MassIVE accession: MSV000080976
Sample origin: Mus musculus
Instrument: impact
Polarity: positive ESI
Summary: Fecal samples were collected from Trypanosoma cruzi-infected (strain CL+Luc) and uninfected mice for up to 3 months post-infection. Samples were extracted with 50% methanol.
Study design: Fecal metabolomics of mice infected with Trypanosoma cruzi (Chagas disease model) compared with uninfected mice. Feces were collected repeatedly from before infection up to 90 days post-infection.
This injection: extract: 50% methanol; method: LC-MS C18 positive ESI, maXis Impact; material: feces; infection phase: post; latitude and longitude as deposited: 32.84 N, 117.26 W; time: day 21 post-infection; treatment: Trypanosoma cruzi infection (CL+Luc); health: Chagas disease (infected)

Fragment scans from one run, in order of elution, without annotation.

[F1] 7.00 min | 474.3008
│ m/e │ Intensity │
│ 131.076 │ 0.06 │
│ 135.124 │ 0.04 │
│ 139.028 │ 0.03 │
│ 147.123 │ 0.02 │
│ 149.103 │ 0.05 │
│ 151.081 │ 0.03 │
│ 161.136 │ 0.03 │
│ 165.097 │ 0.07 │
│ 259.146 │ 0.04 │
│ 430.314 │ 0.04 │
│ 438.292 │ 0.34 │
│ 438.793 │ 0.20 │
│ 439.295 │ 0.06 │
│ 474.302 │ 1.00 │

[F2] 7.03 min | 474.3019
│ m/e │ Intensity │
│ 107.094 │ 0.06 │
│ 109.109 │ 0.05 │
│ 121.108 │ 0.04 │
│ 133.107 │ 0.04 │
│ 135.123 │ 0.04 │
│ 147.123 │ 0.05 │
│ 149.104 │ 0.07 │
│ 151.081 │ 0.04 │
│ 165.095 │ 0.13 │
│ 189.131 │ 0.05 │
│ 438.291 │ 0.33 │
│ 438.794 │ 0.16 │
│ 439.294 │ 0.10 │
│ 474.301 │ 1.00 │

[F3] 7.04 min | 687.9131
│ m/e │ Intensity │
│ 117.097 │ 0.30 │
│ 131.076 │ 0.18 │
│ 210.047 │ 0.22 │
│ 308.082 │ 0.27 │
│ 366.121 │ 0.45 │
│ 424.164 │ 0.53 │
│ 482.205 │ 0.34 │
│ 540.246 │ 0.33 │
│ 545.367 │ 0.18 │
│ 605.405 │ 0.17 │
│ 684.397 │ 0.19 │
│ 684.895 │ 0.30 │
│ 685.398 │ 0.18 │
│ 687.913 │ 1.00 │

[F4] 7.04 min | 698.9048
│ m/e │ Intensity │
│ 366.123 │ 0.06 │
│ 424.165 │ 0.11 │
│ 482.205 │ 0.08 │
│ 540.248 │ 0.05 │
│ 612.398 │ 0.06 │
│ 687.914 │ 0.35 │
│ 688.414 │ 0.26 │
│ 688.916 │ 0.15 │
│ 689.418 │ 0.06 │
│ 695.895 │ 0.28 │
│ 696.394 │ 0.20 │
│ 696.899 │ 0.09 │
│ 697.400 │ 0.08 │
│ 698.904 │ 1.00 │

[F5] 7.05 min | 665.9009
│ m/e │ Intensity │
│ 117.097 │ 0.40 │
│ 131.078 │ 0.36 │
│ 175.138 │ 0.36 │
│ 210.050 │ 0.20 │
│ 380.138 │ 0.29 │
│ 389.257 │ 0.18 │
│ 438.179 │ 0.37 │
│ 496.219 │ 0.31 │
│ 545.366 │ 0.19 │
│ 583.396 │ 0.72 │
│ 583.895 │ 0.19 │
│ 658.895 │ 0.21 │
│ 663.471 │ 0.32 │
│ 665.899 │ 1.00 │

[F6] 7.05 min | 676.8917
│ m/e │ Intensity │
│ 131.076 │ 0.09 │
│ 210.047 │ 0.06 │
│ 380.138 │ 0.06 │
│ 438.178 │ 0.11 │
│ 643.416 │ 0.12 │
│ 643.918 │ 0.08 │
│ 665.898 │ 0.29 │
│ 666.400 │ 0.20 │
│ 666.901 │ 0.13 │
│ 673.884 │ 0.32 │
│ 674.382 │ 0.20 │
│ 674.885 │ 0.12 │
│ 675.386 │ 0.10 │
│ 676.891 │ 1.00 │

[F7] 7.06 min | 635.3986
│ m/e │ Intensity │
│ 103.082 │ 0.03 │
│ 117.097 │ 0.02 │
│ 131.076 │ 0.16 │
│ 259.141 │ 0.02 │
│ 353.204 │ 0.03 │
│ 355.220 │ 0.03 │
│ 599.390 │ 0.22 │
│ 599.890 │ 0.18 │
│ 600.395 │ 0.08 │
│ 600.896 │ 0.03 │
│ 632.412 │ 0.01 │
│ 632.453 │ 0.02 │
│ 633.411 │ 0.02 │
│ 635.400 │ 1.00 │

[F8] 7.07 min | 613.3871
│ m/e │ Intensity │
│ 103.080 │ 0.02 │
│ 117.098 │ 0.01 │
│ 131.075 │ 0.14 │
│ 175.134 │ 0.01 │
│ 189.115 │ 0.01 │
│ 193.115 │ 0.01 │
│ 230.122 │ 0.02 │
│ 319.226 │ 0.02 │
│ 577.378 │ 0.24 │
│ 577.879 │ 0.15 │
│ 578.380 │ 0.08 │
│ 578.884 │ 0.01 │
│ 610.382 │ 0.01 │
│ 613.387 │ 1.00 │

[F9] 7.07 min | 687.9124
│ m/e │ Intensity │
│ 117.097 │ 0.33 │
│ 210.048 │ 0.33 │
│ 308.080 │ 0.25 │
│ 366.123 │ 0.33 │
│ 424.163 │ 0.58 │
│ 482.204 │ 0.40 │
│ 483.208 │ 0.17 │
│ 540.248 │ 0.22 │
│ 545.364 │ 0.18 │
│ 605.406 │ 0.18 │
│ 684.401 │ 0.51 │
│ 684.895 │ 0.58 │
│ 685.403 │ 0.22 │
│ 687.913 │ 1.00 │

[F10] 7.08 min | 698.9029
│ m/e │ Intensity │
│ 366.122 │ 0.06 │
│ 424.161 │ 0.10 │
│ 482.204 │ 0.07 │
│ 612.402 │ 0.04 │
│ 687.910 │ 0.27 │
│ 688.416 │ 0.21 │
│ 688.914 │ 0.13 │
│ 689.424 │ 0.04 │
│ 695.457 │ 0.05 │
│ 695.895 │ 0.27 │
│ 696.395 │ 0.19 │
│ 696.897 │ 0.11 │
│ 697.398 │ 0.07 │
│ 698.903 │ 1.00 │

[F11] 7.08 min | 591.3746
│ m/e │ Intensity │
│ 103.081 │ 0.02 │
│ 117.097 │ 0.01 │
│ 131.076 │ 0.12 │
│ 189.116 │ 0.02 │
│ 259.139 │ 0.01 │
│ 301.163 │ 0.01 │
│ 327.179 │ 0.01 │
│ 555.361 │ 0.20 │
│ 555.864 │ 0.18 │
│ 556.366 │ 0.04 │
│ 588.333 │ 0.01 │
│ 588.356 │ 0.01 │
│ 589.372 │ 0.02 │
│ 591.373 │ 1.00 │

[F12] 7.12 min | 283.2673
│ m/e │ Intensity │
│ 69.078 │ 0.41 │
│ 81.077 │ 0.58 │
│ 83.093 │ 0.82 │
│ 93.077 │ 0.78 │
│ 95.092 │ 0.91 │
│ 97.072 │ 0.63 │
│ 97.108 │ 0.71 │
│ 107.092 │ 0.99 │
│ 109.108 │ 0.50 │
│ 111.087 │ 0.43 │
│ 121.107 │ 1.00 │
│ 135.123 │ 0.99 │
│ 149.138 │ 0.78 │
│ 281.252 │ 0.78 │

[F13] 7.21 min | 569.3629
│ m/e │ Intensity │
│ 103.046 │ 0.01 │
│ 108.092 │ 0.01 │
│ 117.098 │ 0.02 │
│ 131.075 │ 0.01 │
│ 165.096 │ 0.01 │
│ 175.138 │ 0.02 │
│ 242.290 │ 0.01 │
│ 361.188 │ 0.02 │
│ 419.225 │ 0.01 │
│ 533.353 │ 0.03 │
│ 533.852 │ 0.02 │
│ 534.357 │ 0.01 │
│ 540.357 │ 0.02 │
│ 569.361 │ 1.00 │

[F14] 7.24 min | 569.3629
│ m/e │ Intensity │
│ 103.047 │ 0.01 │
│ 108.094 │ 0.01 │
│ 115.083 │ 0.01 │
│ 117.097 │ 0.04 │
│ 131.077 │ 0.01 │
│ 165.094 │ 0.01 │
│ 175.138 │ 0.03 │
│ 361.178 │ 0.01 │
│ 419.226 │ 0.01 │
│ 533.351 │ 0.03 │
│ 533.853 │ 0.01 │
│ 540.361 │ 0.02 │
│ 540.863 │ 0.02 │
│ 569.361 │ 1.00 │

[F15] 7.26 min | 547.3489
│ m/e │ Intensity │
│ 87.052 │ 0.01 │
│ 103.044 │ 0.02 │
│ 131.075 │ 0.02 │
│ 175.139 │ 0.02 │
│ 233.180 │ 0.01 │
│ 371.249 │ 0.01 │
│ 433.237 │ 0.01 │
│ 487.283 │ 0.04 │
│ 511.334 │ 0.03 │
│ 511.847 │ 0.03 │
│ 512.344 │ 0.01 │
│ 518.348 │ 0.03 │
│ 545.367 │ 0.02 │
│ 547.348 │ 1.00 │

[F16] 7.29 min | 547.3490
│ m/e │ Intensity │
│ 99.087 │ 0.02 │
│ 103.047 │ 0.02 │
│ 117.097 │ 0.03 │
│ 131.076 │ 0.02 │
│ 146.988 │ 0.02 │
│ 157.127 │ 0.02 │
│ 175.139 │ 0.03 │
│ 389.254 │ 0.02 │
│ 487.280 │ 0.06 │
│ 491.286 │ 0.02 │
│ 511.347 │ 0.03 │
│ 518.344 │ 0.04 │
│ 518.846 │ 0.02 │
│ 547.347 │ 1.00 │

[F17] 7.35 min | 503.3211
│ m/e │ Intensity │
│ 122.033 │ 0.04 │
│ 131.079 │ 0.07 │
│ 143.092 │ 0.04 │
│ 230.119 │ 0.03 │
│ 451.276 │ 0.03 │
│ 461.271 │ 0.03 │
│ 467.311 │ 0.56 │
│ 467.812 │ 0.16 │
│ 468.319 │ 0.06 │
│ 500.381 │ 0.22 │
│ 501.316 │ 0.05 │
│ 501.357 │ 0.20 │
│ 503.324 │ 1.00 │

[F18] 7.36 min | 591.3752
│ m/e │ Intensity │
│ 99.088 │ 0.01 │
│ 117.097 │ 0.03 │
│ 131.075 │ 0.02 │
│ 175.140 │ 0.02 │
│ 347.170 │ 0.03 │
│ 405.217 │ 0.02 │
│ 555.362 │ 0.04 │
│ 555.864 │ 0.03 │
│ 562.377 │ 0.01 │
│ 562.878 │ 0.02 │
│ 563.383 │ 0.01 │
│ 589.368 │ 0.02 │
│ 589.407 │ 0.02 │
│ 591.375 │ 1.00 │

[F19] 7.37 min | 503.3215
│ m/e │ Intensity │
│ 103.082 │ 0.03 │
│ 119.092 │ 0.02 │
│ 122.034 │ 0.07 │
│ 131.077 │ 0.06 │
│ 133.109 │ 0.02 │
│ 201.106 │ 0.02 │
│ 443.261 │ 0.02 │
│ 467.310 │ 0.49 │
│ 467.815 │ 0.27 │
│ 468.316 │ 0.08 │
│ 500.383 │ 0.13 │
│ 501.356 │ 0.41 │
│ 503.322 │ 1.00 │

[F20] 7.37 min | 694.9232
│ m/e │ Intensity │
│ 117.097 │ 0.32 │
│ 131.077 │ 0.33 │
│ 224.063 │ 0.19 │
│ 322.098 │ 0.23 │
│ 380.141 │ 0.34 │
│ 438.178 │ 0.54 │
│ 496.223 │ 0.29 │
│ 545.374 │ 0.23 │
│ 554.266 │ 0.23 │
│ 612.418 │ 0.83 │
│ 687.918 │ 0.19 │
│ 691.895 │ 0.28 │
│ 692.403 │ 0.20 │
│ 694.926 │ 1.00 │

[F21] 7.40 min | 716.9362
│ m/e │ Intensity │
│ 117.097 │ 0.24 │
│ 175.139 │ 0.12 │
│ 210.049 │ 0.18 │
│ 366.123 │ 0.39 │
│ 424.165 │ 0.49 │
│ 482.207 │ 0.30 │
│ 540.247 │ 0.19 │
│ 545.365 │ 0.15 │
│ 598.290 │ 0.15 │
│ 603.404 │ 0.16 │
│ 713.420 │ 0.16 │
│ 713.914 │ 0.27 │
│ 714.407 │ 0.13 │
│ 716.934 │ 1.00 │

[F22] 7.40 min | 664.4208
│ m/e │ Intensity │
│ 103.083 │ 0.03 │
│ 117.096 │ 0.02 │
│ 131.076 │ 0.16 │
│ 339.223 │ 0.03 │
│ 343.228 │ 0.03 │
│ 345.241 │ 0.03 │
│ 346.275 │ 0.29 │
│ 357.237 │ 0.03 │
│ 628.411 │ 0.21 │
│ 628.913 │ 0.10 │
│ 629.420 │ 0.05 │
│ 661.459 │ 0.04 │
│ 662.472 │ 0.04 │
│ 664.422 │ 1.00 │

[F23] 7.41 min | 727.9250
│ m/e │ Intensity │
│ 366.123 │ 0.07 │
│ 424.162 │ 0.10 │
│ 482.205 │ 0.09 │
│ 540.246 │ 0.05 │
│ 716.936 │ 0.31 │
│ 717.438 │ 0.27 │
│ 717.936 │ 0.12 │
│ 718.431 │ 0.06 │
│ 724.472 │ 0.04 │
│ 724.916 │ 0.32 │
│ 725.420 │ 0.18 │
│ 725.919 │ 0.14 │
│ 726.422 │ 0.06 │
│ 727.926 │ 1.00 │

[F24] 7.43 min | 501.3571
│ m/e │ Intensity │
│ 95.090 │ 0.01 │
│ 131.076 │ 0.01 │
│ 135.126 │ 0.01 │
│ 223.124 │ 0.01 │
│ 233.070 │ 0.01 │
│ 413.311 │ 0.02 │
│ 467.303 │ 0.04 │
│ 467.808 │ 0.04 │
│ 468.310 │ 0.01 │
│ 481.341 │ 0.01 │
│ 498.364 │ 0.04 │
│ 499.282 │ 0.02 │
│ 499.377 │ 0.22 │
│ 501.357 │ 1.00 │

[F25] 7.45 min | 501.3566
│ m/e │ Intensity │
│ 131.076 │ 0.03 │
│ 413.305 │ 0.02 │
│ 467.311 │ 0.04 │
│ 467.811 │ 0.02 │
│ 498.327 │ 0.01 │
│ 498.367 │ 0.05 │
│ 499.328 │ 0.07 │
│ 499.379 │ 0.22 │
│ 501.356 │ 1.00 │

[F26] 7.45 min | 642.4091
│ m/e │ Intensity │
│ 131.077 │ 0.06 │
│ 165.096 │ 0.07 │
│ 321.243 │ 0.33 │
│ 322.248 │ 0.05 │
│ 339.224 │ 0.08 │
│ 343.224 │ 0.12 │
│ 346.274 │ 0.49 │
│ 347.277 │ 0.10 │
│ 357.235 │ 0.14 │
│ 375.244 │ 0.07 │
│ 469.365 │ 0.11 │
│ 606.398 │ 0.11 │
│ 606.899 │ 0.06 │
│ 642.409 │ 1.00 │

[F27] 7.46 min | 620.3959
│ m/e │ Intensity │
│ 103.081 │ 0.02 │
│ 117.096 │ 0.02 │
│ 131.076 │ 0.09 │
│ 175.140 │ 0.02 │
│ 321.243 │ 0.35 │
│ 322.247 │ 0.05 │
│ 323.257 │ 0.02 │
│ 353.200 │ 0.03 │
│ 357.253 │ 0.03 │
│ 584.385 │ 0.13 │
│ 584.885 │ 0.09 │
│ 585.388 │ 0.04 │
│ 617.375 │ 0.02 │
│ 620.394 │ 1.00 │

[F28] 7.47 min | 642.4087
│ m/e │ Intensity │
│ 117.096 │ 0.03 │
│ 131.076 │ 0.03 │
│ 165.097 │ 0.03 │
│ 321.244 │ 0.15 │
│ 339.225 │ 0.03 │
│ 343.226 │ 0.05 │
│ 346.275 │ 0.20 │
│ 347.280 │ 0.03 │
│ 357.234 │ 0.05 │
│ 375.243 │ 0.03 │
│ 469.367 │ 0.05 │
│ 606.399 │ 0.05 │
│ 606.894 │ 0.03 │
│ 642.409 │ 1.00 │

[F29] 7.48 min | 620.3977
│ m/e │ Intensity │
│ 103.081 │ 0.02 │
│ 117.099 │ 0.03 │
│ 131.077 │ 0.04 │
│ 175.138 │ 0.03 │
│ 189.117 │ 0.01 │
│ 321.245 │ 0.14 │
│ 322.244 │ 0.02 │
│ 357.255 │ 0.01 │
│ 584.388 │ 0.07 │
│ 584.887 │ 0.04 │
│ 585.383 │ 0.02 │
│ 591.397 │ 0.02 │
│ 617.411 │ 0.02 │
│ 620.395 │ 1.00 │

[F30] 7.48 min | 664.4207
│ m/e │ Intensity │
│ 103.046 │ 0.02 │
│ 117.097 │ 0.07 │
│ 131.077 │ 0.02 │
│ 175.138 │ 0.04 │
│ 233.180 │ 0.02 │
│ 343.225 │ 0.03 │
│ 346.275 │ 0.08 │
│ 435.223 │ 0.01 │
│ 628.408 │ 0.03 │
│ 628.907 │ 0.03 │
│ 635.425 │ 0.01 │
│ 661.462 │ 0.03 │
│ 662.465 │ 0.01 │
│ 664.422 │ 1.00 │
